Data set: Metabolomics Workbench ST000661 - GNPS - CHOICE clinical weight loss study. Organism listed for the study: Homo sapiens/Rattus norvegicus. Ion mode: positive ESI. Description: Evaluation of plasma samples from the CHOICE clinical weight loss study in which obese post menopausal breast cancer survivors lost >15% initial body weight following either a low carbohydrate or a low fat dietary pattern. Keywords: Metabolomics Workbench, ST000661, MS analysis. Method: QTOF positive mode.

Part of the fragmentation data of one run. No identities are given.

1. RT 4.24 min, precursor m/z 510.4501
85.0318 / 2.7; 116.9678 / 2.3; 184.0721 / 4.1; 313.2993 / 0.9; 316.1873 / 0.9; 349.3405 / 1.7; 385.0234 / 1.0; 469.2471 / 1.1; 492.3647 / 1.7; 510.4539 / 100.0

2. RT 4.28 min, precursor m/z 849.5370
107.0499 / 1.4; 163.1118 / 2.6; 184.0745 / 1.5; 219.1735 / 5.4; 514.2151 / 4.4; 590.2535 / 3.9; 608.2623 / 40.4; 664.3231 / 10.2; 720.3912 / 5.2; 849.5399 / 100.0

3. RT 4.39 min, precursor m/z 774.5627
184.0738 / 27.0; 185.0754 / 1.7; 756.5555 / 78.1; 774.5581 / 100.0

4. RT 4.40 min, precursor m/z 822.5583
184.0733 / 19.7; 577.5200 / 1.2; 763.4576 / 1.2; 801.9887 / 1.4; 804.5547 / 59.4; 819.8922 / 0.9; 819.9415 / 0.6; 822.5637 / 100.0

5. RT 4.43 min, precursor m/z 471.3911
116.9677 / 3.8; 184.0734 / 4.8; 188.0954 / 3.0; 195.0403 / 14.7; 217.0159 / 5.8; 308.9317 / 3.1; 367.1790 / 3.4; 411.0367 / 28.5; 453.3854 / 57.0; 471.3943 / 100.0

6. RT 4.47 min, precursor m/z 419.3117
57.0726 / 11.2; 71.0873 / 40.8; 85.1046 / 21.9; 149.0230 / 100.0; 153.0527 / 11.0; 167.0367 / 11.5; 195.0370 / 53.8; 275.1654 / 24.6; 299.0150 / 58.0; 419.3145 / 68.7

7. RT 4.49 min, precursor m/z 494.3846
59.0656 / 16.0; 139.0609 / 4.9; 404.3507 / 6.9; 405.3566 / 8.4; 434.0317 / 5.9; 435.3521 / 18.0; 436.3138 / 8.5; 447.3550 / 8.6; 476.3746 / 3.5; 494.3875 / 100.0

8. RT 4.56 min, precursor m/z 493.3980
59.0622 / 22.9; 116.9714 / 15.3; 195.0337 / 24.7; 335.1758 / 14.8; 379.3278 / 15.8; 389.3368 / 28.0; 433.0093 / 16.8; 433.0462 / 29.5; 476.3250 / 17.7; 493.3973 / 100.0

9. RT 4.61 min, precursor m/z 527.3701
195.0326 / 4.5; 323.2307 / 1.7; 486.3473 / 1.0; 509.4188 / 7.3; 527.3749 / 100.0

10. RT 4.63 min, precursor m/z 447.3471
116.9679 / 17.4; 139.0404 / 16.5; 181.0506 / 31.4; 195.0374 / 67.7; 253.0911 / 20.5; 371.0584 / 20.7; 401.3805 / 25.8; 419.3780 / 33.0; 429.3830 / 53.4; 447.3459 / 100.0

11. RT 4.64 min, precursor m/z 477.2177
147.0181 / 3.6; 195.0319 / 3.5; 215.1413 / 10.9; 223.0508 / 9.2; 271.2054 / 9.3; 279.1144 / 31.9; 305.0340 / 16.2; 335.1776 / 52.3; 361.0982 / 30.4; 417.1597 / 100.0

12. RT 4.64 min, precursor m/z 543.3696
225.0069 / 13.0; 226.0101 / 4.2; 253.0392 / 5.6; 483.3546 / 7.8; 483.3654 / 4.7; 502.3231 / 9.5; 508.3412 / 29.4; 525.4136 / 11.3; 525.4783 / 6.5; 543.3666 / 100.0

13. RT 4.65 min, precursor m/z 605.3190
217.0174 / 38.9; 269.1267 / 2.8; 308.9325 / 3.0; 395.0764 / 3.4; 399.1509 / 2.6; 411.0447 / 46.7; 549.1141 / 7.4; 587.0382 / 4.4; 587.0663 / 5.1; 605.3145 / 100.0

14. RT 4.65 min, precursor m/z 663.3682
184.0758 / 1.3; 217.0170 / 4.7; 469.0641 / 6.2; 469.3283 / 11.8; 469.3758 / 2.1; 487.0490 / 19.0; 560.9362 / 6.8; 585.1463 / 7.0; 622.3078 / 19.1; 663.3686 / 100.0

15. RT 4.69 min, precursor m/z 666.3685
223.0520 / 1.3; 271.2050 / 1.0; 279.1152 / 2.1; 335.1788 / 2.3; 433.1564 / 2.8; 453.1244 / 3.3; 509.1857 / 11.6; 565.2490 / 8.5; 621.3118 / 96.6; 666.3697 / 100.0

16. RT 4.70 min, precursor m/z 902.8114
184.0744 / 6.1; 195.0372 / 9.1; 601.5242 / 8.9; 602.5261 / 6.8; 603.5334 / 63.7; 604.5381 / 6.4; 605.5414 / 11.2; 884.6078 / 2.4; 885.5524 / 2.9; 902.8176 / 100.0

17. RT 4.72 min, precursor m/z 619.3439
143.0844 / 12.5; 205.0436 / 14.9; 223.0499 / 100.0; 271.2052 / 51.5; 310.9941 / 27.6; 397.0596 / 62.3; 431.1237 / 21.6; 431.1448 / 32.4; 509.1686 / 35.3; 565.2542 / 74.3

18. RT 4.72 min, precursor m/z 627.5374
303.1383 / 6.8; 341.3097 / 9.6; 359.2000 / 13.1; 455.1263 / 12.9; 510.1829 / 9.7; 511.1958 / 32.8; 566.2421 / 12.3; 567.2560 / 100.0; 571.2593 / 12.4; 627.5424 / 59.1

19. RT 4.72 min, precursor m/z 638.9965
223.0516 / 8.3; 279.1141 / 5.8; 335.1769 / 6.9; 453.1218 / 10.8; 509.1848 / 34.3; 510.1910 / 5.3; 565.2488 / 24.8; 566.2512 / 6.3; 621.3107 / 100.0; 622.3144 / 27.3

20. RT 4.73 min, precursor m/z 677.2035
558.1765 / 10.0; 617.1750 / 100.0; 629.2520 / 5.3; 677.2115 / 11.0

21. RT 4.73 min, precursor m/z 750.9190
130.1597 / 33.4; 261.0755 / 18.9; 361.2669 / 66.7; 375.1866 / 45.3; 453.1212 / 33.2; 506.3652 / 92.1; 509.1893 / 17.6; 565.2422 / 18.5; 621.3198 / 38.9; 750.9249 / 100.0

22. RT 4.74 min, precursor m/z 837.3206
217.0170 / 23.2; 641.2350 / 1.6; 643.2910 / 100.0; 834.7292 / 1.7; 837.3191 / 86.9

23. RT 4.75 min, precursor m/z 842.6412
184.0733 / 100.0; 702.4678 / 15.5; 742.5007 / 18.7; 806.5721 / 4.7; 824.5786 / 59.5; 839.9190 / 8.4

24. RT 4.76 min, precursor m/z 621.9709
223.0525 / 30.0; 271.2062 / 16.4; 279.1147 / 25.7; 335.1770 / 28.1; 433.1549 / 13.6; 453.1220 / 39.6; 509.1862 / 100.0; 510.1918 / 17.3; 565.2488 / 60.1; 566.2542 / 16.3

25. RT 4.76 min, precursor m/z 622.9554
223.0527 / 19.4; 272.2107 / 12.7; 279.1161 / 14.7; 280.1182 / 12.4; 336.1839 / 21.7; 453.1216 / 20.5; 454.1259 / 25.9; 509.1871 / 39.0; 510.1902 / 100.0; 566.2506 / 80.7

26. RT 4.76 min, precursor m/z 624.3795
224.0554 / 12.3; 280.1186 / 12.2; 337.1832 / 15.0; 455.1311 / 20.1; 456.1328 / 26.7; 510.1892 / 12.7; 511.1911 / 64.9; 512.1938 / 100.0; 567.2549 / 29.0; 568.2575 / 87.9

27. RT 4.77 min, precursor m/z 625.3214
215.1431 / 6.1; 223.0519 / 7.9; 335.1790 / 6.5; 509.1843 / 25.1; 511.1900 / 8.2; 512.1935 / 17.1; 513.1947 / 13.9; 565.2482 / 67.3; 569.2557 / 15.4; 625.3212 / 100.0

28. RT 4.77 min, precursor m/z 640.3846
336.1819 / 2.5; 337.1835 / 2.2; 454.1266 / 3.5; 455.1290 / 5.9; 510.1895 / 11.5; 511.1925 / 20.7; 566.2518 / 5.6; 567.2554 / 18.2; 622.3151 / 3.6; 623.3171 / 100.0

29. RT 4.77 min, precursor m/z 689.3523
69.0470 / 16.6; 224.0547 / 8.4; 280.1252 / 6.3; 281.1200 / 6.1; 455.1319 / 9.9; 510.1829 / 11.5; 511.1919 / 16.7; 629.3221 / 9.3; 629.3435 / 5.8; 689.3498 / 100.0

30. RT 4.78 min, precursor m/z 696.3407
271.2009 / 11.2; 279.1113 / 8.5; 453.1136 / 9.6; 509.1843 / 26.5; 510.1862 / 12.4; 565.2487 / 26.9; 621.3132 / 100.0; 622.3080 / 14.1; 623.3054 / 17.0; 696.3467 / 30.7

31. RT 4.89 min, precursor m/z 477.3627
59.0635 / 93.3; 195.0395 / 29.9; 305.0246 / 17.8; 399.3613 / 11.6; 417.1587 / 59.4; 417.3333 / 23.7; 417.3486 / 16.3; 435.3361 / 24.3; 459.2016 / 12.5; 477.3690 / 100.0

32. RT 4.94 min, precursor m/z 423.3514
151.0757 / 17.4; 165.0900 / 21.4; 177.0911 / 18.2; 179.1085 / 14.9; 195.0345 / 38.1; 293.2168 / 15.3; 373.3124 / 23.5; 391.3223 / 29.9; 405.3325 / 17.5; 423.3456 / 100.0

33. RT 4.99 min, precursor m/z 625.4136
105.0718 / 15.0; 116.9676 / 6.7; 195.0358 / 54.6; 237.0821 / 65.1; 371.0531 / 6.8; 431.1179 / 48.7; 431.3510 / 4.4; 565.3245 / 11.7; 607.0248 / 6.1; 625.4139 / 100.0

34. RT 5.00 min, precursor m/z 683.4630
59.0648 / 7.7; 335.1791 / 6.8; 454.1280 / 6.0; 544.1668 / 6.6; 567.2599 / 8.4; 623.2053 / 9.2; 623.3087 / 48.0; 623.3331 / 29.5; 623.4220 / 7.0; 683.4702 / 100.0

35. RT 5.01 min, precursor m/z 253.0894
59.0639 / 42.3; 88.9377 / 2.4; 114.9534 / 2.2; 116.9685 / 78.6; 134.9785 / 7.0; 152.9886 / 2.9; 195.0359 / 100.0; 253.0888 / 9.4

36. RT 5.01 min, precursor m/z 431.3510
116.9682 / 22.9; 134.9788 / 4.4; 152.9898 / 2.6; 167.0716 / 1.7; 195.0358 / 66.6; 237.0827 / 100.0; 371.0078 / 1.6; 413.3525 / 1.0; 431.3530 / 18.4

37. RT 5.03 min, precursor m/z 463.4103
71.0900 / 4.6; 139.0788 / 8.7; 177.0913 / 34.0; 337.3424 / 5.1; 375.3474 / 4.8; 399.3611 / 18.4; 403.3559 / 24.4; 417.3727 / 15.6; 427.3610 / 22.8; 445.3676 / 100.0

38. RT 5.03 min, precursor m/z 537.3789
153.0574 / 18.6; 171.0647 / 15.3; 231.0857 / 17.8; 238.9984 / 14.6; 389.3367 / 36.3; 393.3415 / 16.6; 433.0366 / 17.4; 459.3360 / 13.1; 477.3604 / 46.2; 537.3779 / 100.0

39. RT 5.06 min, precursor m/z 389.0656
116.9685 / 32.1; 134.9786 / 4.8; 152.9890 / 2.4; 195.0366 / 100.0; 329.0080 / 1.3; 371.0558 / 16.6; 389.0657 / 4.2

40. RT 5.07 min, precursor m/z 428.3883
164.0794 / 84.2; 175.0784 / 87.0; 178.0926 / 29.3; 190.0962 / 60.5; 231.1324 / 33.3; 231.1414 / 100.0

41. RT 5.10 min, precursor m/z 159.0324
54.9884 / 11.5; 54.9915 / 3.2; 55.0327 / 7.5; 71.9525 / 4.9; 97.0648 / 10.3; 98.9772 / 100.0; 99.9761 / 4.3; 116.9639 / 4.7; 117.0806 / 3.1; 141.0910 / 11.1

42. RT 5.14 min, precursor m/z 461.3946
57.0726 / 4.1; 153.0530 / 21.0; 155.0712 / 17.2; 177.0570 / 4.4; 191.1198 / 4.5; 195.0378 / 22.1; 195.0606 / 3.1; 401.1783 / 4.4; 419.3513 / 100.0; 461.3938 / 59.1

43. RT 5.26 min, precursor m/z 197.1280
88.9415 / 19.8; 113.0350 / 28.0; 114.9552 / 22.6; 116.9672 / 100.0; 117.9702 / 37.5; 118.9756 / 17.2; 136.9809 / 12.3; 155.0780 / 24.0; 155.0860 / 48.0; 197.1308 / 41.5

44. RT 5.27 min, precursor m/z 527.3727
333.2150 / 7.8; 452.3365 / 2.3; 454.3383 / 11.4; 454.3578 / 2.3; 467.3536 / 30.1; 527.3708 / 100.0

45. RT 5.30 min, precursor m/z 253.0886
59.0639 / 45.6; 88.9370 / 2.4; 114.9519 / 3.0; 116.9684 / 76.5; 134.9788 / 6.3; 152.9894 / 3.0; 195.0360 / 100.0; 253.0884 / 10.5

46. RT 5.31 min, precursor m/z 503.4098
177.0885 / 5.2; 195.0375 / 14.5; 401.3371 / 15.6; 415.2629 / 7.9; 415.3564 / 9.9; 429.3722 / 18.8; 443.3569 / 22.9; 444.2323 / 8.2; 461.3944 / 24.7; 503.4125 / 100.0

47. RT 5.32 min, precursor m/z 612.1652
207.0303 / 13.4; 223.0644 / 35.7; 281.0536 / 94.3; 297.0838 / 50.2; 355.0706 / 100.0; 355.0948 / 11.0; 357.0642 / 9.4; 371.1067 / 16.8; 595.1428 / 27.7; 612.1645 / 95.9

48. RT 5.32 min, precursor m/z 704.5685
86.0980 / 0.8; 125.0008 / 2.8; 179.1060 / 0.8; 184.0729 / 61.0; 185.0763 / 12.9; 186.0770 / 10.0; 631.3100 / 1.1; 631.3303 / 1.2; 644.3112 / 1.5; 704.5663 / 100.0

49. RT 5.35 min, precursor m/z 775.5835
184.0734 / 29.7; 444.2249 / 0.7; 445.2057 / 2.7; 503.2880 / 0.8; 715.4595 / 7.4; 745.3798 / 0.6; 757.4262 / 0.5; 757.5138 / 0.7; 757.5540 / 2.2; 775.5757 / 100.0

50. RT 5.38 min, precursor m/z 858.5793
59.0628 / 2.1; 184.0743 / 5.0; 237.0845 / 1.9; 664.3262 / 7.1; 673.5126 / 10.3; 798.4812 / 3.2; 800.5231 / 2.8; 800.5722 / 3.4; 840.5493 / 2.1; 858.5749 / 100.0

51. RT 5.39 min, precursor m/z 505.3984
59.0627 / 10.9; 59.0736 / 5.6; 116.9661 / 3.5; 167.0719 / 19.7; 209.0867 / 11.8; 403.3671 / 6.5; 427.3573 / 13.4; 445.3707 / 11.8; 487.3762 / 10.8; 505.3948 / 100.0

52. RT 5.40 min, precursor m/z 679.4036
59.0634 / 16.1; 59.0718 / 9.0; 116.9731 / 4.3; 184.0764 / 3.6; 195.0307 / 6.4; 485.1297 / 5.8; 619.2058 / 8.1; 621.3260 / 4.9; 621.3512 / 15.5; 679.4039 / 100.0

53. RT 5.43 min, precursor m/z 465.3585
137.0954 / 3.7; 165.0913 / 19.0; 166.0624 / 21.0; 167.0701 / 6.5; 176.0807 / 4.5; 191.0978 / 4.7; 205.1200 / 7.1; 430.3770 / 42.1; 432.3608 / 100.0; 465.3555 / 17.1

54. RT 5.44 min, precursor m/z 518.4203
195.0359 / 3.4; 431.3498 / 100.0; 518.4199 / 32.8

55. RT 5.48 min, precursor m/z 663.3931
184.0707 / 1.1; 217.0176 / 100.0; 469.3216 / 11.3; 469.3647 / 30.9; 469.3915 / 4.2; 499.1501 / 2.7; 643.3205 / 3.0; 645.2432 / 3.0; 663.3977 / 69.2

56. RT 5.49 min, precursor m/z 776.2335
281.0518 / 16.6; 297.0863 / 8.4; 341.0170 / 11.4; 355.0696 / 39.7; 371.1019 / 45.0; 429.0889 / 21.2; 445.1206 / 23.3; 503.1118 / 14.7; 741.2005 / 14.5; 776.2357 / 100.0

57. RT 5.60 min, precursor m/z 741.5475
86.0999 / 1.2; 558.4861 / 14.9; 682.4778 / 28.3; 741.5529 / 100.0

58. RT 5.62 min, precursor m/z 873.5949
327.2890 / 11.9; 575.5064 / 5.0; 576.5070 / 9.8; 576.5330 / 3.3; 600.5158 / 3.5; 613.5209 / 100.0; 679.5102 / 3.8; 690.5242 / 7.9; 813.5715 / 4.7; 814.4995 / 6.2

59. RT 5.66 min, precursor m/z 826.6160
184.0736 / 34.7; 219.1764 / 3.6; 621.4880 / 1.1; 643.4696 / 9.7; 767.4612 / 11.1; 808.5856 / 100.0

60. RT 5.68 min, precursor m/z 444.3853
139.1125 / 10.9; 151.0790 / 13.6; 166.0883 / 19.0; 185.1160 / 29.8; 203.1319 / 11.8; 297.2444 / 28.6; 417.3822 / 11.3; 427.3538 / 15.3; 427.3860 / 34.3; 444.3813 / 100.0
